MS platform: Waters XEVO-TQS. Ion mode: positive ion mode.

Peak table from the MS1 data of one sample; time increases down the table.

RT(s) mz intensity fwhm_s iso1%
16 252.749 3.9e6 25 -
22 154.606 3.9e6 25 -
25 211.841 5.0e6 22 -
32 173.172 4.2e6 19 -
38 305.116 4.1e6 32 -
44 252.941 4.9e6 35 -
44 186.873 4.8e6 19 -
44 278.741 4.5e6 32 -
44 253.197 4.1e6 25 -
47 166.130 5.1e6 35 -
47 332.835 5.1e6 35 -
47 141.289 4.5e6 57 -
51 123.811 5.1e6 13 -
51 333.283 4.8e6 25 -
51 143.018 4.7e6 54 -
54 311.646 4.6e6 22 -
66 159.088 4.5e6 44 -
66 336.932 3.5e6 16 -
73 235.208 4.7e6 19 -
73 252.877 4.5e6 19 -
73 144.042 4.3e6 22 -
73 278.805 4.3e6 28 -
73 279.189 4.2e6 22 -
73 187.001 4.0e6 32 -
73 164.209 4.0e6 22 -
73 164.273 3.6e6 19 -
73 172.660 3.6e6 16 -
76 203.774 5.2e6 22 -
76 154.670 5.2e6 19 -
76 173.236 5.0e6 63 -
76 140.457 4.7e6 28 -
76 141.481 4.6e6 54 -
76 159.216 4.3e6 16 -
76 173.300 3.9e6 13 -
76 97.625 3.6e6 25 -
76 279.317 3.6e6 22 -
79 309.725 5.1e6 13 -
79 155.951 5.1e6 19 -
79 235.144 4.8e6 44 -
79 155.887 4.7e6 38 -
